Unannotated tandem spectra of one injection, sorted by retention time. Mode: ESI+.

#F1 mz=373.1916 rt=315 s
105.0371  380
131.0575  302
133.0728  424
147.0533  296
151.0494  999
169.0752  376
183.0938  446
239.1619  512
267.1591  350
371.2081  511

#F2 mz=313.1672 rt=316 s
105.0374  951
131.0570  946
145.0745  691
155.0599  711
157.0757  723
159.0548  700
169.0758  999
181.0778  659
183.0942  898
267.1595  721

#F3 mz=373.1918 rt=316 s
105.0374  574
133.0725  924
143.0590  676
149.0708  646
151.0482  544
157.0750  540
169.0771  825
183.0938  999
267.1579  562
371.2077  546

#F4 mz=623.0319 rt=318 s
331.9427  108
393.9626  168
413.9691  100
415.9652  95
455.9841  145
475.9896  177
477.9842  295
540.0033  841
558.0151  264
623.0324  999

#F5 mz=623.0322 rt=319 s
331.9417  98
393.9614  155
415.9649  94
455.9821  164
475.9887  183
477.9854  291
540.0034  778
541.0083  95
558.0149  243
623.0321  999

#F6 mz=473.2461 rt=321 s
131.0570  62
185.1109  53
197.1116  65
199.1276  56
334.3014  159
353.1973  323
354.2002  114
413.2216  600
414.2262  258
473.2469  999

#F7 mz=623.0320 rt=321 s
331.9418  100
393.9622  156
413.9686  107
415.9670  96
455.9811  152
475.9889  171
477.9856  313
540.0037  793
558.0143  269
623.0319  999

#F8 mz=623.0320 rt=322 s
331.9436  105
393.9615  218
413.9698  120
415.9652  131
455.9833  147
475.9898  200
477.9850  322
540.0045  905
558.0155  273
623.0315  999

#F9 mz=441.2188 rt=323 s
136.0449  97
150.0633  48
253.1789  75
264.1782  139
321.1711  96
362.2942  60
376.3102  999
377.3132  274
381.1944  232
382.1972  76

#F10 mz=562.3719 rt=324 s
104.0743  680
105.0784  41
132.0732  197
562.3721  999

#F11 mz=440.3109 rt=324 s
136.0448  110
150.0633  52
264.1773  186
265.1791  40
292.2122  39
321.1720  38
376.3094  964
377.3112  191
381.1953  73
440.3104  999

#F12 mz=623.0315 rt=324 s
331.9423  83
393.9614  164
413.9689  105
415.9652  122
455.9830  151
475.9885  174
477.9846  314
540.0034  834
558.0154  269
623.0319  999

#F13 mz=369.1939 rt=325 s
121.0726  16
123.0876  17
131.0538  16
151.0500  23
183.0962  18
247.9156  19
254.9100  18
325.1997  33
367.1811  22
369.1935  999

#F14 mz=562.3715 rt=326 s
104.0744  642
132.0735  154
171.0923  26
208.0739  34
226.0873  37
318.0260  26
371.2019  26
403.1705  28
427.2061  59
562.3721  999

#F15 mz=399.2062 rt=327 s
95.0512  5
151.0498  9
226.0836  7
339.1851  5
397.1974  9
399.2061  999

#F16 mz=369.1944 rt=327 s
91.0204  30
93.0365  24
95.0504  31
121.0351  35
121.0710  33
133.0735  45
145.0747  33
147.0921  45
151.0828  26
369.1936  999

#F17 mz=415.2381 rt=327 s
119.0547  82
183.0963  109
267.1589  84
353.1988  324
354.2022  123
355.2124  555
356.2148  140
358.2247  87
413.2209  427
415.2368  999

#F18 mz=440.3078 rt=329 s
98.9511  67
136.0451  100
154.9828  78
172.9973  83
220.1490  135
374.2938  999
375.2968  189
376.3063  116
438.2967  493
440.3079  121

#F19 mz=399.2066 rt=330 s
105.0384  15
143.0613  23
149.1058  15
151.0460  16
159.0949  13
339.1872  14
341.1924  22
353.1991  22
397.1898  89
399.2054  999

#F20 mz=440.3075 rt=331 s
154.9840  71
220.1484  81
266.2677  999
267.2718  193
284.2806  306
364.2493  73
374.2937  573
375.2964  131
376.3048  70
438.2935  261

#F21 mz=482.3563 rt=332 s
86.0610  125
104.0746  999
105.0778  67
124.9702  254
166.0384  44
184.0509  879
185.0537  52
422.2586  33
482.3561  658

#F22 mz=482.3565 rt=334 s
86.0612  115
104.0745  999
105.0776  53
124.9703  265
166.0388  33
184.0508  858
185.0540  63
422.2604  154
423.2635  56
482.3561  554

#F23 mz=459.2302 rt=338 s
399.2068  447
400.2097  125
401.2145  18
457.2146  30
459.2303  999

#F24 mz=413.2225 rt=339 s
131.0567  75
157.0751  100
159.0911  106
183.0938  98
197.1108  98
253.1767  77
348.2779  77
353.1984  555
354.2031  122
413.2220  999

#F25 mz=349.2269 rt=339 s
133.0715  754
143.0580  786
145.0740  997
159.0905  926
169.0763  614
171.0921  754
183.0935  780
197.1103  999
253.1791  904
299.1874  683

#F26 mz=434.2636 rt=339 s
133.0717  191
159.0908  192
183.0932  184
197.1113  250
253.1794  385
298.2018  228
371.2097  287
431.2339  999
432.2369  502
434.2673  272

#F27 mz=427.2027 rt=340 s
159.0918  37
239.1602  41
267.1584  33
367.1780  919
368.1817  198
369.1954  140
371.2109  101
427.2017  999

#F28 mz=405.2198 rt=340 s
149.0696  439
159.0909  448
183.0948  647
239.1613  999
267.1590  662
285.1691  471
295.1554  892
313.1660  624
341.1691  626
359.1797  728

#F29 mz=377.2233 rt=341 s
149.0697  554
169.0768  294
183.0942  367
185.1097  462
197.1109  438
239.1617  763
257.1736  999
267.1586  454
285.1706  775
313.1668  326

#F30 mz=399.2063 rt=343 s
226.0853  8
397.1966  6
399.2058  999

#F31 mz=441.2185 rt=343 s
367.1780  999
368.1826  200
385.1892  34
399.2058  38
400.2088  62
441.2180  893

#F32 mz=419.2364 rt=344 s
159.0909  338
169.0763  410
183.0940  471
185.1127  346
197.1107  399
239.1611  999
267.1588  727
285.1719  355
295.1551  611
313.1697  343

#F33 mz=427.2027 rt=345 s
93.0350  40
183.0938  39
239.1625  46
295.1555  44
299.1872  52
367.1780  887
368.1830  219
369.1915  77
371.2123  209
427.2014  999

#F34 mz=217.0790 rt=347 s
70.9415  245
91.0197  282
119.0552  272
133.0724  249
143.0585  261
147.0524  321
173.0710  283
208.0728  273
210.0706  307
217.0787  999

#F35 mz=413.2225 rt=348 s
133.0727  40
145.0742  41
157.0754  34
169.0771  35
197.1108  37
211.1281  34
253.1789  43
353.1983  538
354.2017  101
413.2224  999

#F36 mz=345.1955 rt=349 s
143.0586  803
149.0694  921
157.0747  601
169.0763  642
183.0935  795
185.1095  875
197.1104  717
239.1611  999
257.1725  728
285.1699  879

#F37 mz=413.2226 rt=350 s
133.0725  52
147.0893  41
171.0937  41
185.1091  43
197.1113  39
253.1779  48
353.1983  556
354.2023  90
355.2098  41
413.2218  999

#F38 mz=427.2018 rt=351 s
121.0722  30
131.0564  29
239.1611  35
367.1785  955
368.1810  148
369.1924  40
385.1865  29
427.2018  999

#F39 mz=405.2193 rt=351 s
131.0563  357
157.0736  362
169.0773  378
183.0932  694
197.1111  451
239.1608  999
267.1593  671
285.1707  434
295.1548  563
313.1678  440

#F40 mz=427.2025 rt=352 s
267.1592  32
367.1783  999
368.1823  186
369.1889  43
427.2015  984

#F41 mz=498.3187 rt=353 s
104.0737  73
184.0520  86
374.2936  342
375.2950  124
434.3184  176
438.2951  999
439.3003  258
440.2961  69
495.3543  71
498.3168  572

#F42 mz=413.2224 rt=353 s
105.0370  50
145.0732  59
157.0742  68
159.0901  56
197.1113  60
211.1279  54
353.1977  707
354.2027  175
355.2132  72
413.2225  999

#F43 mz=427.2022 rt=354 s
211.0748  31
367.1776  792
368.1830  136
369.1914  45
385.1898  31
427.2020  999

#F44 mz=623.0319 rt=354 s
393.9629  148
413.9700  95
415.9657  86
455.9819  144
475.9893  164
477.9841  265
540.0037  795
541.0048  79
558.0143  234
623.0317  999

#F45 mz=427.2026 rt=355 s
169.0768  32
203.0822  43
267.1601  34
335.1522  31
367.1783  949
368.1824  169
369.1817  36
385.1882  33
427.2020  999

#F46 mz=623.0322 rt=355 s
393.9634  174
413.9683  107
415.9648  113
455.9821  151
475.9886  165
477.9860  348
540.0035  860
541.0064  98
558.0139  264
623.0316  999

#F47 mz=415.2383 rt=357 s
93.0349  28
131.0576  26
133.0726  29
183.0933  34
353.1982  260
354.2020  44
355.2141  542
356.2170  119
413.2231  165
415.2380  999

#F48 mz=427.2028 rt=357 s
367.1785  999
368.1814  154
369.1948  88
385.1894  38
427.2017  907

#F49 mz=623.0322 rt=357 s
393.9628  175
413.9698  126
415.9648  106
455.9819  162
475.9883  172
477.9849  330
540.0037  818
541.0069  90
558.0163  265
623.0322  999

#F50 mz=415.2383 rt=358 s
119.0556  68
144.0538  46
183.0948  75
239.1604  78
267.1577  59
353.1988  261
355.2130  520
356.2167  123
413.2226  228
415.2379  999

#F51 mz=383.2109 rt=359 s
107.0547  90
119.0549  103
133.0730  88
135.0895  82
147.0901  83
159.0929  92
173.1080  76
323.1861  951
324.1882  102
383.2104  999

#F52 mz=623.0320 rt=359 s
393.9624  166
413.9699  94
415.9645  105
455.9833  133
475.9884  154
477.9845  300
540.0038  749
541.0057  95
558.0155  274
623.0317  999

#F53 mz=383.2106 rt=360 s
95.0520  151
107.0528  113
119.0535  155
145.0745  109
159.0904  151
185.1103  136
289.1327  93
307.1451  166
323.1852  841
383.2089  999

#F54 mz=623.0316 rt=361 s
331.9425  107
393.9618  162
413.9691  129
415.9649  117
455.9818  164
475.9890  167
477.9854  316
540.0037  872
558.0157  268
623.0319  999

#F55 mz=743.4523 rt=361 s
184.0505  500
353.2003  57
367.1776  251
383.2105  252
411.2076  80
413.2249  142
415.2360  57
427.2026  999
428.2065  183
429.2180  147

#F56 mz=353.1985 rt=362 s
105.0389  78
107.0531  67
109.0689  70
145.0751  84
154.9994  293
166.0513  129
187.1269  55
199.1295  64
242.0911  62
353.1988  999

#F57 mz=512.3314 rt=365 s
75.0070  180
85.0653  221
88.0045  413
98.9509  999
106.0173  355
154.9843  838
172.9966  352
185.9928  226
327.3140  309
425.2952  299

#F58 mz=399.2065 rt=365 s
119.0176  20
120.0262  68
151.0496  107
152.0542  21
198.9544  199
200.9532  208
201.9577  25
215.9798  30
217.9799  37
399.2066  999

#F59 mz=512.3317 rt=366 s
75.0069  193
88.0043  496
98.9508  999
106.0177  290
154.9842  698
172.9975  398
306.3032  186
324.3153  169
327.3126  370
425.2979  210

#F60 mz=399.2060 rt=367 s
120.0261  139
121.0313  24
131.0587  29
151.0495  140
198.9537  354
199.9574  24
200.9527  258
217.9804  34
343.1832  21
399.2059  999

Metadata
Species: Sarcophyton glaucum
MS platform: maXis
Material: soft coral crude extract
Strain: S. glaucum clade F
Latitude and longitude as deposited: 6.98 N, 134.22 E
Extract: dichloromethane-methanol (1:1)
Method: C18 reverse phase, ESI positive, maXis
Setting: Peleliu
Title: Sarcophyton coral samples from Palau
Accession: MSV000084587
